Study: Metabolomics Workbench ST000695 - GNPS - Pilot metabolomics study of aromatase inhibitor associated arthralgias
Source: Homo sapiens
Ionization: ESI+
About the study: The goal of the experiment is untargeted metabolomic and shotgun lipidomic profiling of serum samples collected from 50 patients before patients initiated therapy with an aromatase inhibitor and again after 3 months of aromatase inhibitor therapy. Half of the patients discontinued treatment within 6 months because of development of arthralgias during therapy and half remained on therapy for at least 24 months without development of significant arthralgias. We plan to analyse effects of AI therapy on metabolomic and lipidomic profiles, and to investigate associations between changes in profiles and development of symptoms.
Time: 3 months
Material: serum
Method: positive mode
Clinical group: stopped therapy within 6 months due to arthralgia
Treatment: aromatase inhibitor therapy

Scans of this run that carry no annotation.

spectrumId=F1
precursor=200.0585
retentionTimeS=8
159.0230 -- 7.8
158.9893 -- 12.0
139.9941 -- 14.5
117.9368 -- 1.9
116.9777 -- 6.8
98.9702 -- 100.0
71.9494 -- 3.9
56.9772 -- 1.6
56.9624 -- 3.3
54.9855 -- 4.4

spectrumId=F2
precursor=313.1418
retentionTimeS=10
295.1987 -- 8.0
239.0642 -- 4.8
205.0900 -- 15.6
205.0832 -- 2.2
149.0225 -- 100.0
119.0874 -- 10.2
118.0832 -- 17.0
116.9641 -- 1.7
91.0553 -- 77.4
59.0623 -- 1.2

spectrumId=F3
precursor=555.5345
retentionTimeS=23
422.1085 -- 34.1
114.8945 -- 53.4
112.8942 -- 100.0

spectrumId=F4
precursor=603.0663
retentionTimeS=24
520.8264 -- 65.7
504.6877 -- 22.3
422.6567 -- 100.0
322.7152 -- 30.2
306.7369 -- 25.8
304.7429 -- 61.6
270.8226 -- 33.3
252.8544 -- 22.9
114.8922 -- 43.3
112.8968 -- 85.2

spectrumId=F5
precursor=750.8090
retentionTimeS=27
652.8515 -- 43.7
652.8152 -- 40.1
594.8754 -- 31.3
570.8268 -- 90.0
554.8658 -- 61.6
496.8930 -- 30.2
472.8585 -- 63.5
456.8784 -- 30.5
316.9196 -- 38.8
292.8749 -- 100.0

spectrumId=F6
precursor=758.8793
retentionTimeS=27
758.8785 -- 100.0
660.9000 -- 32.9
594.8751 -- 24.5
578.9056 -- 80.8
562.9312 -- 33.7
496.8939 -- 27.7
480.9266 -- 67.9
398.9228 -- 23.0
316.9197 -- 65.0
300.9463 -- 43.9

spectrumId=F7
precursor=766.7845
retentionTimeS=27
766.7766 -- 89.8
668.8257 -- 34.9
594.8916 -- 29.9
570.8290 -- 53.4
488.8322 -- 64.3
472.8556 -- 84.3
332.9014 -- 32.6
316.9167 -- 39.3
308.8464 -- 42.1
292.8746 -- 100.0

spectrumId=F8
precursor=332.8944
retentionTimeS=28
332.8949 -- 20.7
234.9177 -- 82.1
136.9404 -- 100.0

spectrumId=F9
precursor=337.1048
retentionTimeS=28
337.1078 -- 100.0
238.9138 -- 42.7
236.9164 -- 26.2
194.8965 -- 3.1
178.8695 -- 4.0
140.9395 -- 22.0
138.9383 -- 57.2
136.9397 -- 15.2

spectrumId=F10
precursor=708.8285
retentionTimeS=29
708.8207 -- 44.0
610.8442 -- 100.0
528.8471 -- 25.5
512.8716 -- 75.0
430.8689 -- 15.3
414.8967 -- 21.8
332.8938 -- 54.4
316.9190 -- 35.7
234.9188 -- 35.7
218.9430 -- 21.3

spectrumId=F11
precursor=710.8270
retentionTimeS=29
710.8331 -- 60.1
650.8125 -- 39.5
612.8540 -- 81.4
552.8066 -- 39.7
530.8469 -- 53.3
514.8691 -- 100.0
512.8851 -- 44.0
334.8957 -- 45.1
332.8997 -- 38.5
316.9202 -- 36.0

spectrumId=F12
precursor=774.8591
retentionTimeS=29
774.8550 -- 74.6
610.8560 -- 32.1
594.8784 -- 83.2
578.9013 -- 75.9
496.8951 -- 71.4
480.9207 -- 47.5
414.9064 -- 51.4
316.9213 -- 100.0
300.9507 -- 36.8
218.9420 -- 49.1

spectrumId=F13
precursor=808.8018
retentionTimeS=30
808.8026 -- 34.4
710.7990 -- 32.2
650.7742 -- 46.2
628.8147 -- 30.3
612.8494 -- 100.0
514.8585 -- 32.0
512.8710 -- 31.9
356.8621 -- 38.0
334.8967 -- 40.5
332.8977 -- 68.2

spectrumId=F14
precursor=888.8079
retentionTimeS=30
888.8035 -- 61.4
790.8280 -- 54.5
692.8464 -- 28.7
610.8452 -- 71.4
594.8854 -- 100.0
512.8799 -- 49.4
414.8995 -- 32.1
332.8909 -- 48.0
316.9250 -- 45.3
316.9178 -- 63.1

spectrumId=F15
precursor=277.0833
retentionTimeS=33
277.0833 -- 100.0
221.1233 -- 3.4
219.1686 -- 1.7
217.0169 -- 7.6
157.0499 -- 2.9
155.9737 -- 1.4
143.0885 -- 4.1
112.8968 -- 13.5
98.9770 -- 6.9
96.9239 -- 5.7

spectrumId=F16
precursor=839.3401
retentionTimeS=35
839.3394 -- 10.7
453.1678 -- 100.0
425.1364 -- 30.9

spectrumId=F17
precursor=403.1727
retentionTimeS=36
283.1189 -- 72.5
265.1161 -- 15.6
265.1035 -- 46.8
119.0478 -- 100.0

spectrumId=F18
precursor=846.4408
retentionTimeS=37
846.4427 -- 15.5
432.2383 -- 39.2
415.2115 -- 100.0
397.2012 -- 1.5
295.1181 -- 1.4
281.1390 -- 6.2
135.0805 -- 2.8
119.0861 -- 10.1

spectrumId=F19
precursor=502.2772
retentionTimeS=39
502.2801 -- 100.0
467.3787 -- 0.9
415.2076 -- 19.3
281.1329 -- 2.0
159.1154 -- 0.6
135.0824 -- 2.3
119.0851 -- 6.9
88.0782 -- 13.0
70.0661 -- 0.8

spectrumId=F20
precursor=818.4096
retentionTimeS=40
818.4141 -- 19.0
432.2382 -- 50.9
415.2115 -- 100.0
404.2085 -- 10.1
397.2022 -- 1.2
387.1805 -- 21.9
281.1389 -- 5.3
267.1235 -- 1.7
135.0815 -- 3.1
119.0859 -- 10.2

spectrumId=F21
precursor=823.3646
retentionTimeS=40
823.3685 -- 22.9
453.1695 -- 13.5
437.1942 -- 100.0
416.2190 -- 2.0
409.2966 -- 1.7
409.1611 -- 18.8

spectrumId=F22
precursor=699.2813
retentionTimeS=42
699.2916 -- 14.1
455.1603 -- 1.9
454.1942 -- 1.9
453.1669 -- 89.5
416.2130 -- 3.1
415.2386 -- 1.8
415.2098 -- 3.9
285.0793 -- 100.0
257.0744 -- 2.4
135.0807 -- 1.7

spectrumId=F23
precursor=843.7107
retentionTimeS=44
783.4082 -- 9.6
457.1761 -- 32.3
457.1571 -- 16.6
456.1654 -- 19.3
455.1728 -- 59.5
454.1725 -- 23.9
453.1660 -- 100.0
437.1967 -- 15.0
416.2104 -- 14.1
412.2144 -- 8.8

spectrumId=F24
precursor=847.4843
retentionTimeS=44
433.2423 -- 39.7
432.2381 -- 40.1
416.2162 -- 94.5
415.2117 -- 100.0
295.1176 -- 1.5
282.1420 -- 3.3
281.1385 -- 6.9
135.0806 -- 3.5
120.0890 -- 3.1
119.0860 -- 14.0

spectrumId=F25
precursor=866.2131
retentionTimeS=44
454.1656 -- 23.5
453.1667 -- 100.0
452.1506 -- 15.0
451.1493 -- 39.9
433.2506 -- 11.7
432.2327 -- 14.6
416.2165 -- 77.6
415.2195 -- 48.8
415.2029 -- 57.4
119.0921 -- 13.8

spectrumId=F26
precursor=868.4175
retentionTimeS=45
454.1707 -- 93.2
453.1666 -- 100.0

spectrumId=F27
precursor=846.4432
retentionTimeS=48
846.4416 -- 10.6
432.2377 -- 31.2
415.2108 -- 100.0
397.2004 -- 1.4
295.1177 -- 1.3
281.1385 -- 6.0
135.0805 -- 2.5
119.0859 -- 9.3

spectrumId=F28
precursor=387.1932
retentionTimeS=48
387.1964 -- 96.6
370.1868 -- 34.4
331.1332 -- 100.0
314.1227 -- 21.9
313.1163 -- 6.6
275.0695 -- 9.0
231.0784 -- 4.8
227.0440 -- 3.5
175.0157 -- 32.0
83.0509 -- 5.4

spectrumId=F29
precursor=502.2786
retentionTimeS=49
502.2776 -- 100.0
457.2177 -- 5.0
415.2122 -- 16.8
317.2786 -- 2.0
297.2484 -- 1.9
281.1356 -- 5.1
135.0825 -- 2.7
119.0832 -- 9.1
88.0759 -- 17.8
59.0625 -- 2.0

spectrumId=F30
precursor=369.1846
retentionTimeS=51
369.1829 -- 55.1
351.2759 -- 2.0
313.1194 -- 100.0
257.0587 -- 10.3
227.0428 -- 3.6
175.0145 -- 4.2
147.1154 -- 2.2
128.0650 -- 2.0
83.0497 -- 11.0
55.0570 -- 1.8
